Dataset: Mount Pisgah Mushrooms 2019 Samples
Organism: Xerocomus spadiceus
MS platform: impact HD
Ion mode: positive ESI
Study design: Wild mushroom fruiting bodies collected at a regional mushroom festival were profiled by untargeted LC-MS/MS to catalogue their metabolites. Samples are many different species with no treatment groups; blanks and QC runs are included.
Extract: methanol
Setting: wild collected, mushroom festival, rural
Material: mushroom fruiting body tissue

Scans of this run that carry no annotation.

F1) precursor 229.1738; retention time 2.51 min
**++ (10–30 %)** 70.0327	127.0065	130.0393	139.0068	185.0171	216.0710
**+++ (> 30 %)** 86.0299	98.0311	105.0413	144.0569

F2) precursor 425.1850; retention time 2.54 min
**+ (≤ 10 %)** 116.0437	120.0547	129.0768	149.0225	167.0529	198.0710
**++ (10–30 %)** 264.1083	341.1393	389.1625
**+++ (> 30 %)** 166.0501

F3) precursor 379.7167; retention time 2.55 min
**+ (≤ 10 %)** 172.0654	216.0586	286.1875	322.1836	359.1251	379.7173
**++ (10–30 %)** 244.0745	378.1401
**+++ (> 30 %)** 243.0715	377.1367

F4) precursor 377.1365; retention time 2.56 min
**+ (≤ 10 %)** 198.0472	200.0623	216.0588	359.1248	375.1253
**++ (10–30 %)** 172.0651	244.0741
**+++ (> 30 %)** 243.0713	377.1364

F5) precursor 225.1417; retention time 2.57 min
**+ (≤ 10 %)** 111.0639	137.0463	144.0566	151.0632	156.0621	181.1499	207.1313
**++ (10–30 %)** 109.0485
**+++ (> 30 %)** 155.0585	225.1425

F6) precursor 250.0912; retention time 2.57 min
**+ (≤ 10 %)** 79.0224	86.0293	103.0261	106.0452	128.0551	151.0986	191.1057
**+++ (> 30 %)** 105.0418	186.0707	190.1026

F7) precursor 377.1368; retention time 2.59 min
**+ (≤ 10 %)** 152.0332	198.0471	200.0628	216.0582	359.1261	375.1242
**++ (10–30 %)** 172.0653	244.0744
**+++ (> 30 %)** 243.0716	377.1366

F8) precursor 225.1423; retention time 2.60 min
**+ (≤ 10 %)** 96.0521	110.0562	137.0467	207.1305	223.1614
**++ (10–30 %)** 109.0482	111.0641
**+++ (> 30 %)** 155.0582	181.1490	225.1427

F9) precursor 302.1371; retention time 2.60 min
**+ (≤ 10 %)** 114.0276	120.0541	142.0412	160.0724
**++ (10–30 %)** 130.0400	144.0571	170.0381	226.1169
**+++ (> 30 %)** 132.0553	159.0689

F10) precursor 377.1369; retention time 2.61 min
**+ (≤ 10 %)** 185.0172	198.0472	200.0618
**++ (10–30 %)** 152.0333	172.0656	216.0588	244.0746	375.1265	377.1368
**+++ (> 30 %)** 243.0716

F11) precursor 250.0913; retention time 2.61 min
**+ (≤ 10 %)** 79.0224	103.0257	106.0451	128.0554	187.0750	191.1055
**++ (10–30 %)** 151.0997	190.1024
**+++ (> 30 %)** 105.0417	186.0707

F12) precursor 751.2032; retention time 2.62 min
**++ (10–30 %)** 360.0762
**+++ (> 30 %)** 152.0336	185.0179	231.0264	241.0540	297.0412	327.0446	373.0464	468.1018	486.1130

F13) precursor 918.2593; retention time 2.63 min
**+ (≤ 10 %)** 96.9991	328.0420	905.2020
**++ (10–30 %)** 133.0244	247.0650	265.0768	355.0360	374.0500
**+++ (> 30 %)** 327.0389	373.0464

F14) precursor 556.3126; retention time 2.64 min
**+ (≤ 10 %)** 70.0327	112.0594	115.0597	183.1292	227.0962	513.2972	553.3076
**++ (10–30 %)** 286.1357	512.7953
**+++ (> 30 %)** 556.3129

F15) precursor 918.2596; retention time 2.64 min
**+ (≤ 10 %)** 328.0426
**++ (10–30 %)** 96.9993	133.0244	247.0650	265.0771	355.0353	374.0502	905.2055
**+++ (> 30 %)** 327.0395	373.0468

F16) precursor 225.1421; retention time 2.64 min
**+ (≤ 10 %)** 95.0316	137.0458	156.0620	182.1535
**++ (10–30 %)** 96.0512	109.0484	111.0638
**+++ (> 30 %)** 155.0589	181.1493	225.1421

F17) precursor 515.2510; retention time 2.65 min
**++ (10–30 %)** 70.0329	86.0663	136.0507	156.0538	175.0977	183.1293	286.1374	458.7055
**+++ (> 30 %)** 512.7950	513.2962

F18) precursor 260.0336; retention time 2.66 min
**+ (≤ 10 %)** 155.0373	156.0217	171.9999	183.0345	216.0126	243.0247
**+++ (> 30 %)** 171.0339	187.9963	215.0093	242.0221

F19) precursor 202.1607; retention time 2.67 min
**+ (≤ 10 %)** 118.0380	186.0833
**++ (10–30 %)** 105.0419	130.0408	145.0531	156.1520	168.1286	174.0796
**+++ (> 30 %)** 70.0320	88.0461

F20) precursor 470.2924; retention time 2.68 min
**+ (≤ 10 %)** 86.0658	156.0614	183.1286	203.1197	269.1545	353.2451
**++ (10–30 %)** 240.1543	268.1508
**+++ (> 30 %)** 127.0608	155.0585

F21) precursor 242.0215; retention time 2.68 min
**+ (≤ 10 %)** 128.0449	170.0789	216.0112
**++ (10–30 %)** 105.0415	156.0223	172.0010
**+++ (> 30 %)** 171.0336	187.9964	215.0092	242.0217

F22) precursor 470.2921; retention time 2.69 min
**+ (≤ 10 %)** 70.0325	86.0661	156.0612	183.1290	203.1200	353.2448
**++ (10–30 %)** 240.1544	268.1510
**+++ (> 30 %)** 127.0609	155.0585

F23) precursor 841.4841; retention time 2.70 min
**++ (10–30 %)** 226.1016	284.1839	297.1427	368.1837	385.2368	458.2383	558.2867	681.3937	841.4827
**+++ (> 30 %)** 457.2353

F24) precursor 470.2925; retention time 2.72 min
**+ (≤ 10 %)** 70.0324	129.0766	183.1282	353.2454
**++ (10–30 %)** 86.0658	156.0603	240.1544	268.1508
**+++ (> 30 %)** 127.0610	155.0585

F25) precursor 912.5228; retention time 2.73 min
**++ (10–30 %)** 297.1435	368.1851	385.2358	439.2244	457.2360	529.2787	629.3259	752.4352
**+++ (> 30 %)** 528.2750	912.5226

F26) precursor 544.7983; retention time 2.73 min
**+++ (> 30 %)** 86.0661	129.0765	136.0523	143.0937	171.0913	200.1203	203.0845	213.1043	228.1177	446.1234

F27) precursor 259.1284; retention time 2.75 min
**+ (≤ 10 %)** 103.0258	106.0451	123.0655	170.0735	215.0097	242.0218
**++ (10–30 %)** 155.0583
**+++ (> 30 %)** 105.0416	215.1359	259.1287

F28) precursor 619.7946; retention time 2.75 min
**+ (≤ 10 %)** 238.1104	260.0876	298.1057
**++ (10–30 %)** 159.0688	214.0789	242.0761	389.1930	580.2394
**+++ (> 30 %)** 237.1064	388.1893

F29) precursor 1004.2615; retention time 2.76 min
**++ (10–30 %)** 145.0253	265.0781
**+++ (> 30 %)** 96.9997	115.0114	201.0199	219.0319	315.0593	327.0386	333.0705	373.0462

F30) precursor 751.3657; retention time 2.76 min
**+++ (> 30 %)** 129.0770	159.0690	230.0593	242.1341	292.1160	293.0985	329.1348	368.0267	388.1887	414.0372

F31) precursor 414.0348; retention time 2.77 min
**+ (≤ 10 %)** 149.9777
**++ (10–30 %)** 123.9952	185.0171	306.0235	332.0043
**+++ (> 30 %)** 167.9894	183.9858	201.9975	350.0155	368.0271

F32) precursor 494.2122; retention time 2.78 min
**+++ (> 30 %)** 70.0324	86.0658	110.0440	129.0770	136.0504	156.0532	159.0693	161.9988	169.0755	491.2917

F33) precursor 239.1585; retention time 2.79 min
**+ (≤ 10 %)** 109.0479	136.0381	221.1475	237.1769
**++ (10–30 %)** 105.0410	123.0655	193.1145
**+++ (> 30 %)** 151.0628	169.0751	239.1587

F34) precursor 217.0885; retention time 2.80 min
**++ (10–30 %)** 111.0166	156.0425	173.0048	183.0586
**+++ (> 30 %)** 130.0396	141.0329	155.0386	172.0002	174.0157	199.0131

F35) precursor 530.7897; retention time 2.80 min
**++ (10–30 %)** 430.1734
**+++ (> 30 %)** 72.0484	86.0664	129.0769	133.0361	186.1040	215.0851	232.1114	336.1161	489.2512

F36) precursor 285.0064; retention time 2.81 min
**+ (≤ 10 %)** 110.0327	129.9917	170.0054	197.1087	267.1917	283.1888
**++ (10–30 %)** 105.0423
**+++ (> 30 %)** 92.0197	108.0166	155.9884

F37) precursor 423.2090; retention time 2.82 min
**+++ (> 30 %)** 70.0322	86.0656	116.0435	130.0400	155.1199	157.0535	159.0690	231.0597	290.1004	378.2083

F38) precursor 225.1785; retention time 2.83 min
**+ (≤ 10 %)** 111.0647	130.0398	157.0531
**++ (10–30 %)** 97.0468	142.0407	167.1325	197.0709
**+++ (> 30 %)** 155.0950	196.0676	225.1788

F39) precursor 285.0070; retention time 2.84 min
**++ (10–30 %)** 252.1570	283.1487
**+++ (> 30 %)** 92.0193	105.0418	108.0164	155.9886	170.0058	197.1056	221.1831	241.0919

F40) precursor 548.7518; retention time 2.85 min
**++ (10–30 %)** 292.1164	350.1398	457.2326	458.2444
**+++ (> 30 %)** 159.0692	275.0887	300.1219	322.1437	439.2033	456.2296

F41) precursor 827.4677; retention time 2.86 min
**++ (10–30 %)** 327.1917	583.3233
**+++ (> 30 %)** 256.1150	355.1892	483.2517	554.3284	582.3239	600.3346	695.4102	827.4676

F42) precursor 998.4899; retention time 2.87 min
**+++ (> 30 %)** 211.1261	230.0971	324.2170	343.1874	428.1350	446.1462	543.2028	656.2902	769.3782	770.3799

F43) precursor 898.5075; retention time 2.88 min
**++ (10–30 %)** 327.1917	468.2772	654.3666
**+++ (> 30 %)** 256.1141	355.1884	554.2923	600.3352	653.3632	766.4492	898.5063

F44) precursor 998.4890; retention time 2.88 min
**+++ (> 30 %)** 211.1257	230.0966	324.2167	343.1874	446.1457	543.2034	553.3325	656.2899	769.3760	770.3786

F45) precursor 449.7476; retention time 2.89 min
**+++ (> 30 %)** 86.0661	129.0766	133.0359	136.0508	186.0680	238.1012	245.0964	256.1146	266.1391	355.1879

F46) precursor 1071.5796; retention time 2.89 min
**+ (≤ 10 %)** 229.1365	230.0944	458.2483	511.2810	626.3170	769.3824	782.4073	952.5193	1069.5331
**+++ (> 30 %)** 1071.5782

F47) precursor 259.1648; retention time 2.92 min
**+ (≤ 10 %)** 79.0228	97.0475	103.0274	106.0465	144.0573	155.0947	215.0098
**++ (10–30 %)** 201.1198
**+++ (> 30 %)** 105.0415	259.1651

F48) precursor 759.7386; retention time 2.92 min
**++ (10–30 %)** 86.0661	229.1373	240.1202	331.1660	399.2258	587.3383	715.3754
**+++ (> 30 %)** 129.0765	586.3302	759.7373

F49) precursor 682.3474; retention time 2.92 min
**++ (10–30 %)** 129.0765	200.1202	229.1380	457.2602	561.2967
**+++ (> 30 %)** 183.1289	211.1263	227.0856	560.2917	560.7928

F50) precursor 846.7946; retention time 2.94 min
**+ (≤ 10 %)** 70.0330	86.0656	601.3182	709.0367	709.3682	770.7446
**++ (10–30 %)** 230.1408	300.1793	846.7945
**+++ (> 30 %)** 229.1379

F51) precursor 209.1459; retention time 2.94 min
**+ (≤ 10 %)** 95.0310	110.0326	111.0644	151.0991
**++ (10–30 %)** 122.0341	138.0854	139.0622
**+++ (> 30 %)** 137.0824	207.1671	209.1462

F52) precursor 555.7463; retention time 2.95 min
**++ (10–30 %)** 86.0660	120.0541	129.0765	157.0527	229.1372	261.0898	326.1959
**+++ (> 30 %)** 159.0685	237.1073	260.0869

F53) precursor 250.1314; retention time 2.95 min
**+ (≤ 10 %)** 97.0723	99.0516	127.0856	160.0642	161.0580	165.0806
**++ (10–30 %)** 88.9759	109.0733
**+++ (> 30 %)** 159.0612

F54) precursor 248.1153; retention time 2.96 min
**+ (≤ 10 %)** 67.0214	97.0719	104.9724	122.0008	127.0858	160.0646	161.0583
**++ (10–30 %)** 88.9756	109.0736
**+++ (> 30 %)** 159.0611

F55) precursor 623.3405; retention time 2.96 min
**++ (10–30 %)** 219.1220	304.1530
**+++ (> 30 %)** 120.0543	173.1071	177.0813	201.1045	205.0782	258.1296	377.2104	405.2060

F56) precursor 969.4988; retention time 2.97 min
**+++ (> 30 %)** 183.1287	211.1257	230.0966	324.2171	343.1876	417.1559	514.2122	627.2995	628.3015	740.3860

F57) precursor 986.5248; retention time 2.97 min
**++ (10–30 %)** 211.1260	417.1553
**+++ (> 30 %)** 230.0963	324.2173	343.1881	514.2123	627.2999	628.3029	740.3866	741.3898

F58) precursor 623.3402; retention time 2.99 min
**++ (10–30 %)** 219.1207	504.2779
**+++ (> 30 %)** 120.0544	173.1074	177.0813	201.1043	205.0785	258.1299	377.2098	405.2055

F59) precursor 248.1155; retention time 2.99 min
**+ (≤ 10 %)** 88.0824	246.1454
**++ (10–30 %)** 70.0328	88.9755	105.0418	109.0734	127.0857	160.0640	214.1161
**+++ (> 30 %)** 159.0608

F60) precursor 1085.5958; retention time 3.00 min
**+ (≤ 10 %)** 398.1959	511.2845	626.3159	627.3179	683.3373	796.4226	797.4277	966.5354	1067.5850
**+++ (> 30 %)** 1085.5952

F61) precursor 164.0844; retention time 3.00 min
**+ (≤ 10 %)** 77.0077	95.0199	105.0169	106.0446
**++ (10–30 %)** 79.0228	103.0260
**+++ (> 30 %)** 105.0419

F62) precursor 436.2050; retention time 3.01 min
**+ (≤ 10 %)** 84.0138	111.0889	163.0021	163.9964	361.1700
**++ (10–30 %)** 115.9894	143.9873	290.1287
**+++ (> 30 %)** 161.9996	187.0948

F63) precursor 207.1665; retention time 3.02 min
**+ (≤ 10 %)** 95.0316	96.0392	138.0853
**+++ (> 30 %)** 137.0824	207.1669

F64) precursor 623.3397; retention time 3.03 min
**++ (10–30 %)** 120.0538	129.0757	173.1064	201.1044	258.1314	393.9623	475.9882	558.0152
**+++ (> 30 %)** 477.9863	540.0049

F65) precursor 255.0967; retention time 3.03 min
**+ (≤ 10 %)** 110.0327	137.0822
**++ (10–30 %)** 105.0420	125.0448	138.0304	148.0768	183.0923
**+++ (> 30 %)** 136.0507	165.0804	253.1753

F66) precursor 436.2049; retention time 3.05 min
**+ (≤ 10 %)** 111.0892	130.0247	163.0025	163.9971	361.1700
**++ (10–30 %)** 115.9896	143.9873	290.1281
**+++ (> 30 %)** 161.9994	187.0948

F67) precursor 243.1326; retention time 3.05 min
**+ (≤ 10 %)** 110.0321	150.0908	215.1356
**++ (10–30 %)** 122.0339	137.0826	151.0623
**+++ (> 30 %)** 105.0418	144.0567	241.1538	243.1333

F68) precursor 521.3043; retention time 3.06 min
**+++ (> 30 %)** 86.0659	120.0537	129.0763	173.1062	177.0813	201.1037	205.0781	258.1287	265.1395	377.2126

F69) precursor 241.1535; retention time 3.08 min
**+ (≤ 10 %)** 103.0260	106.0448	149.0837	150.0917	172.0658	198.0465	239.1390
**++ (10–30 %)** 137.0824
**+++ (> 30 %)** 105.0418	241.1537

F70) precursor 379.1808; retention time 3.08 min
**+++ (> 30 %)** 84.0139	105.0413	111.0895	129.1012	130.0243	187.0953	188.0167	230.1111	233.1034	248.1235

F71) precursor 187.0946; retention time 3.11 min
**+ (≤ 10 %)** 79.0231	106.0454	135.0675	170.0041
**++ (10–30 %)** 77.0064	103.0255	109.0490	138.0865
**+++ (> 30 %)** 105.0417	137.0828

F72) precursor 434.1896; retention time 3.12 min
**+ (≤ 10 %)** 75.9898	233.0417	359.1525
**++ (10–30 %)** 127.0861	160.0642	161.9996	179.0274	202.1068	287.1288
**+++ (> 30 %)** 159.0612

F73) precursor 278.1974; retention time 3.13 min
**+ (≤ 10 %)** 93.0276	105.0418	106.0381	172.0905	191.1059	209.1171
**+++ (> 30 %)** 162.1052	190.1025	208.1145	278.1970

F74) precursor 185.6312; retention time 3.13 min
**+ (≤ 10 %)** 77.0065	79.0227	109.0478	135.0671	138.0853	162.0795	170.0049
**++ (10–30 %)** 103.0259
**+++ (> 30 %)** 105.0416	137.0822

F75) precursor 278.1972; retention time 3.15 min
**+ (≤ 10 %)** 93.0272	106.0372	172.0910	191.1061	209.1179
**++ (10–30 %)** 208.1145
**+++ (> 30 %)** 162.1053	190.1026	278.1970

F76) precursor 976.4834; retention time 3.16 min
**++ (10–30 %)** 457.2247	631.2856	718.3831	729.2867	746.3137	775.4042	842.3738	859.4030
**+++ (> 30 %)** 377.1657	976.4833

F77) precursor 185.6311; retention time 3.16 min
**+ (≤ 10 %)** 77.0067	79.0235	105.0179	106.0463	135.0662	162.0794
**++ (10–30 %)** 103.0259	170.0053
**+++ (> 30 %)** 105.0420	137.0828

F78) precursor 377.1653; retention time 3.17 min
**++ (10–30 %)** 105.0421	122.0002	127.0852	188.0177	223.1261	248.1221	331.2074	341.2341	360.1826
**+++ (> 30 %)** 159.0611

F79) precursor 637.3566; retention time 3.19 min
**+ (≤ 10 %)** 120.0547	129.0762	173.1073	201.1047	300.1787
**++ (10–30 %)** 70.0322	86.0659	230.1422	258.1306
**+++ (> 30 %)** 229.1381

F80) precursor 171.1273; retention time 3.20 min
**+ (≤ 10 %)** 81.0390	109.0493	114.0268	121.9953	137.0813	169.0533
**++ (10–30 %)** 171.1266
**+++ (> 30 %)** 72.0120	83.0541	89.0412

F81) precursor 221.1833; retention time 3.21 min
**+ (≤ 10 %)** 109.0479	136.0510	152.1032
**+++ (> 30 %)** 151.0996	221.1833

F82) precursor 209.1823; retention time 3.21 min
**+ (≤ 10 %)** 98.0671	111.0640	124.0736	137.0833	154.1187	207.1684
**++ (10–30 %)** 97.0471	153.1153
**+++ (> 30 %)** 139.0982	209.1823

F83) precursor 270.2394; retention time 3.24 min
**+ (≤ 10 %)** 89.0851	105.0419	152.0485	199.0678	199.1242	227.0999	268.1974
**++ (10–30 %)** 71.0530	150.0673
**+++ (> 30 %)** 88.0819

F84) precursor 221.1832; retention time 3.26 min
**+ (≤ 10 %)** 109.0481	110.0558	150.0916	152.1029
**+++ (> 30 %)** 151.0995	221.1835

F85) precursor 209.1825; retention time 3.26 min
**+ (≤ 10 %)** 84.0340	97.0467	137.0470	137.0822	140.1011	207.1663
**+++ (> 30 %)** 83.0295	139.0983	153.1152	209.1825

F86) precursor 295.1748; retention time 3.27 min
**+ (≤ 10 %)** 235.1655
**++ (10–30 %)** 105.0412	151.0621	205.0582	206.0990	251.0665
**+++ (> 30 %)** 206.0655	207.0726	233.0552	295.1753

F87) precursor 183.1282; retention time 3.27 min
**++ (10–30 %)** 67.0213	72.0489	93.0403	105.0162	147.0573
**+++ (> 30 %)** 91.0250	95.0559	109.0734	115.0954	119.0583

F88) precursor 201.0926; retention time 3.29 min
**+ (≤ 10 %)** 96.0599
**++ (10–30 %)** 67.0214	81.0399	93.0398	105.0417	119.0584	137.0717
**+++ (> 30 %)** 91.0249	95.0562	109.0735

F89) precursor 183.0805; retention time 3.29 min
**++ (10–30 %)** 67.0212	81.0380	105.0409	109.0734	119.0588	137.0706
**+++ (> 30 %)** 91.0243	93.0395	95.0563	115.0954

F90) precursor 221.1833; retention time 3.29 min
**+ (≤ 10 %)** 109.0490	151.0641	152.1028
**+++ (> 30 %)** 151.0994	221.1835

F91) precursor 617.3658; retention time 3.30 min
**++ (10–30 %)** 127.0605	183.1272	353.2455	393.9621	558.0146
**+++ (> 30 %)** 155.0589	240.1549	268.1508	477.9822	540.0049

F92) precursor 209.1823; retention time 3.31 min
**+ (≤ 10 %)** 97.0471	123.0659	124.0735	140.1014	154.1187	167.1334
**+++ (> 30 %)** 83.0296	139.0983	153.1155	209.1825

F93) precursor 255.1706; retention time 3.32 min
**+ (≤ 10 %)** 95.0317	112.0498	151.0626	164.1097	165.1146	183.1294
**++ (10–30 %)** 151.0997	253.2124
**+++ (> 30 %)** 105.0417	255.1703

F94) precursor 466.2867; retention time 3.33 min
**+ (≤ 10 %)** 110.0441	420.2793
**++ (10–30 %)** 95.0310	113.0436	251.1228	364.2581	423.3342	466.2847
**+++ (> 30 %)** 363.2549	422.3302

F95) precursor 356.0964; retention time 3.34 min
**+ (≤ 10 %)** 189.9943	217.9922	236.0030
**++ (10–30 %)** 105.0422	148.0160	207.0040
**+++ (> 30 %)** 188.9916	216.9888	235.0003	253.0123

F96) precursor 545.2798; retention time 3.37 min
**++ (10–30 %)** 201.1046	373.1774
**+++ (> 30 %)** 86.0662	132.0766	185.0778	202.0628	217.1157	231.1535	488.2101	498.3321

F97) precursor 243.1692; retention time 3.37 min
**+ (≤ 10 %)** 79.0233	103.0262	106.0452	139.0981
**++ (10–30 %)** 187.1028
**+++ (> 30 %)** 105.0419	243.1693

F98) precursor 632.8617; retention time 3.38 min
**+ (≤ 10 %)** 86.0660	183.1284	217.1160	360.1825	367.2271	486.2170
**++ (10–30 %)** 230.1422	245.1125	300.1795
**+++ (> 30 %)** 229.1378

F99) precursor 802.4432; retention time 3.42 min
**+++ (> 30 %)** 183.1284	211.1256	226.0654	313.1026	331.1139	395.2219	428.1354	446.1470	571.3502	571.8530

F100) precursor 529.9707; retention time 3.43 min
**+++ (> 30 %)** 120.0547	129.0770	130.0611	141.0775	169.0750	169.1113	197.1084	231.1211	249.1337	365.1871
